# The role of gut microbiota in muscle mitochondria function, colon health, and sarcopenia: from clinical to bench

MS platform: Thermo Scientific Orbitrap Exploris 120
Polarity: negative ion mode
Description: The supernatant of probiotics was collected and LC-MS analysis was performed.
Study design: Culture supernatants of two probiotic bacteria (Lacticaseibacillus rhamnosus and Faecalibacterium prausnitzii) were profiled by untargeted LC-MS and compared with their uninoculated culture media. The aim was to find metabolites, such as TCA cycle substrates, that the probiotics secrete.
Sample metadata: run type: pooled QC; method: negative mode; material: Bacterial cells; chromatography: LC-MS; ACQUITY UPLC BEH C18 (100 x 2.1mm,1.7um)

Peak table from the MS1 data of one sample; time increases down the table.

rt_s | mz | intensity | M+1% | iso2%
142 | 404.2 | 3.4e5 | - | -
142 | 359.1 | 2.5e5 | - | -
142 | 562.3 | 2.4e5 | - | -
142 | 100.0 | 2.0e5 | - | -
142 | 437.2 | 1.9e5 | - | -
142 | 707.3 | 1.1e5 | - | -
142 | 414.2 | 1.1e5 | - | -
142 | 691.3 | 9.0e4 | - | -
143 | 305.1 | 2.5e6 | 16 | -
143 | 634.3 | 1.5e6 | 40 | 10
143 | 487.2 | 6.1e5 | - | -
143 | 639.3 | 5.0e5 | - | -
143 | 448.1 | 4.6e5 | - | -
143 | 541.1 | 3.0e5 | - | -
143 | 515.2 | 2.9e5 | - | -
143 | 505.2 | 2.6e5 | - | -
143 | 216.1 | 1.3e5 | - | -
143 | 112.0 | 1.3e5 | - | -
143 | 212.1 | 1.3e5 | - | -
144 | 491.2 | 2.4e6 | 20 | 6
144 | 329.2 | 1.3e6 | - | -
144 | 576.3 | 1.2e6 | 32 | 14
144 | 198.1 | 3.5e5 | - | -
144 | 671.3 | 2.4e5 | - | -
144 | 651.3 | 2.2e5 | - | -
144 | 511.2 | 2.0e5 | - | -
144 | 510.3 | 1.6e5 | - | -
144 | 297.2 | 1.3e5 | - | -
144 | 595.4 | 1.2e5 | - | -
144 | 544.3 | 1.3e6 | 31 | -
144 | 348.1 | 9.3e5 | - | -
144 | 546.3 | 9.1e5 | 27 | 26
144 | 375.2 | 5.7e5 | - | -
144 | 599.3 | 4.2e5 | - | -
144 | 629.4 | 4.2e5 | 30 | -
144 | 673.4 | 4.0e5 | 33 | -
144 | 475.2 | 3.4e5 | - | -
144 | 463.3 | 3.1e5 | - | -
144 | 322.1 | 2.9e5 | - | -
144 | 642.4 | 2.8e5 | - | -
144 | 169.1 | 2.8e5 | - | -
144 | 606.2 | 2.6e5 | 36 | -
144 | 560.3 | 2.5e5 | - | -
144 | 613.3 | 2.1e5 | - | -
144 | 419.2 | 1.8e5 | - | -
144 | 452.3 | 1.8e5 | - | -
144 | 109.0 | 1.6e5 | - | -
144 | 273.2 | 1.4e5 | - | -
144 | 134.0 | 1.1e5 | - | -
144 | 627.4 | 9.8e4 | - | -
144 | 163.0 | 9.7e4 | - | -
144 | 369.2 | 9.1e4 | - | -
145 | 251.1 | 2.6e6 | 13 | -
145 | 243.1 | 1.6e6 | - | -
145 | 346.1 | 1.1e6 | - | -
145 | 518.3 | 7.7e5 | - | -
145 | 390.2 | 5.4e5 | - | -
145 | 255.2 | 5.4e5 | - | -
145 | 590.3 | 3.7e5 | 38 | -
145 | 321.1 | 3.2e5 | - | -
145 | 344.2 | 2.8e5 | - | -
145 | 593.3 | 2.3e5 | - | -
145 | 603.4 | 2.2e5 | - | -
145 | 532.3 | 1.9e5 | - | -
145 | 193.1 | 1.9e5 | - | -
145 | 464.2 | 1.6e5 | - | -
145 | 663.3 | 1.6e5 | - | -
145 | 153.0 | 1.2e5 | - | -
146 | 156.1 | 1.4e6 | - | -
146 | 352.2 | 1.2e5 | - | -
146 | 223.1 | 1.2e5 | - | -
146 | 379.2 | 1.1e5 | - | -
146 | 173.1 | 1.2e6 | - | -
146 | 600.2 | 1.1e6 | 29 | -
146 | 439.2 | 4.8e5 | 25 | -
146 | 320.2 | 4.2e5 | - | -
146 | 415.3 | 4.1e5 | 37 | -
146 | 504.2 | 3.8e5 | - | -
146 | 534.3 | 3.0e5 | - | -
146 | 203.1 | 2.5e5 | - | -
146 | 365.1 | 1.5e5 | - | -
146 | 494.2 | 1.3e5 | - | -
146 | 435.2 | 1.1e5 | - | -
146 | 83.0 | 1.0e5 | - | -
147 | 318.1 | 3.6e5 | - | -
147 | 557.3 | 3.3e5 | - | -
147 | 699.4 | 1.1e5 | - | -
148 | 210.1 | 1.0e6 | 13 | -
148 | 272.2 | 9.3e5 | - | -
148 | 376.2 | 7.0e5 | - | -
148 | 304.1 | 6.1e5 | - | -
148 | 200.1 | 2.3e5 | - | -
148 | 438.2 | 1.1e5 | - | -
148 | 266.1 | 1.1e5 | - | -
148 | 92.0 | 9.7e4 | - | -
148 | 96.0 | 9.6e4 | - | -
148 | 219.1 | 1.3e6 | - | -
148 | 477.2 | 6.4e5 | - | -
148 | 170.1 | 4.3e5 | - | -
148 | 500.3 | 3.9e5 | - | -
148 | 619.3 | 3.0e5 | 40 | -
148 | 669.3 | 2.6e5 | - | -
148 | 263.1 | 2.6e5 | - | -
148 | 677.3 | 2.6e5 | - | -
148 | 574.3 | 2.3e5 | - | -
148 | 604.3 | 1.9e5 | - | -
148 | 473.2 | 1.7e5 | - | -
148 | 774.4 | 1.4e5 | - | -
148 | 182.1 | 1.4e5 | - | -
148 | 566.3 | 1.2e5 | - | -
148 | 269.2 | 1.2e5 | - | -
148 | 497.3 | 9.5e4 | - | -
149 | 291.1 | 2.3e6 | 14 | -
149 | 183.1 | 1.5e6 | - | -
149 | 519.3 | 5.9e5 | - | -
149 | 687.3 | 5.1e5 | 38 | -
149 | 285.1 | 2.4e5 | - | -
149 | 126.1 | 9.1e4 | - | -
150 | 405.2 | 1.6e6 | 15 | -
150 | 184.1 | 1.6e6 | 10 | -
150 | 222.0 | 1.1e6 | - | -
150 | 214.1 | 1.1e6 | - | -
150 | 371.2 | 6.9e5 | - | -
150 | 196.1 | 6.4e5 | - | -
150 | 450.2 | 5.0e5 | - | -
150 | 199.1 | 4.5e5 | - | -
150 | 290.1 | 4.2e5 | - | -
150 | 503.3 | 3.4e5 | - | -
150 | 380.2 | 3.4e5 | - | -
150 | 469.2 | 3.3e5 | - | -
150 | 490.2 | 2.9e5 | - | -
150 | 585.3 | 2.6e5 | - | -
150 | 772.4 | 1.3e5 | - | -
150 | 417.2 | 1.1e5 | - | -
150 | 745.4 | 2.2e6 | 49 | 9
150 | 332.1 | 1.3e6 | - | -
150 | 429.2 | 1.2e6 | 23 | -
150 | 560.2 | 9.5e5 | 24 | 11
150 | 554.3 | 8.0e5 | 26 | -
150 | 347.1 | 7.0e5 | - | -
150 | 715.4 | 6.6e5 | 34 | -
150 | 437.3 | 4.0e5 | - | -
150 | 271.1 | 3.7e5 | - | -
150 | 451.2 | 2.7e5 | - | -
150 | 602.3 | 2.5e5 | - | -
150 | 657.3 | 2.3e5 | - | -
150 | 491.2 | 2.0e5 | - | -
150 | 633.3 | 2.0e5 | - | -
150 | 575.3 | 1.2e5 | - | -
151 | 611.3 | 1.5e6 | 28 | -
151 | 274.1 | 1.2e6 | - | -
151 | 223.1 | 1.2e6 | - | -
151 | 479.2 | 5.7e5 | - | -
151 | 570.3 | 4.8e5 | - | -
151 | 296.1 | 4.4e5 | - | -
151 | 205.1 | 3.8e5 | - | -
151 | 478.2 | 3.5e5 | - | -
151 | 247.1 | 2.6e5 | - | -
151 | 800.5 | 2.5e5 | 52 | -
151 | 419.2 | 1.6e5 | - | -
152 | 726.4 | 5.7e5 | - | -
152 | 284.1 | 5.6e5 | - | -
152 | 767.5 | 5.6e5 | - | -
152 | 260.1 | 4.7e5 | - | -
152 | 635.3 | 2.4e5 | - | -
152 | 465.2 | 1.7e5 | - | -
152 | 194.1 | 1.7e5 | - | -
152 | 520.2 | 1.5e5 | - | -
152 | 553.3 | 1.4e5 | - | -
152 | 372.2 | 1.4e5 | - | -
152 | 299.1 | 1.9e6 | - | -
152 | 307.1 | 1.9e6 | - | -
152 | 105.0 | 1.0e6 | - | -
152 | 224.1 | 7.1e5 | - | -
152 | 357.1 | 6.5e5 | 39 | -
152 | 563.3 | 4.8e5 | - | -
152 | 634.3 | 3.2e5 | - | -
152 | 788.4 | 2.2e5 | - | -
152 | 509.0 | 2.0e5 | - | -
152 | 124.0 | 1.6e5 | - | -
152 | 675.4 | 1.1e5 | - | -
153 | 507.0 | 5.2e5 | 29 | -
153 | 576.3 | 4.9e5 | - | -
153 | 454.2 | 1.3e5 | - | -
153 | 297.2 | 9.9e4 | - | -
154 | 468.2 | 1.0e6 | - | -
154 | 514.3 | 6.7e5 | 37 | -
154 | 234.1 | 6.6e5 | - | -
154 | 425.2 | 6.1e5 | - | -
154 | 181.1 | 2.9e5 | - | -
154 | 696.4 | 2.6e5 | 46 | -
154 | 797.5 | 1.4e5 | - | -
154 | 516.2 | 2.1e6 | - | -
154 | 568.3 | 1.1e6 | 28 | -
154 | 141.0 | 7.7e5 | - | -
154 | 381.1 | 7.6e5 | - | -
154 | 256.1 | 7.3e5 | - | -
154 | 348.1 | 5.8e5 | 24 | -
154 | 359.1 | 5.0e5 | - | -
154 | 659.3 | 2.5e5 | 36 | -
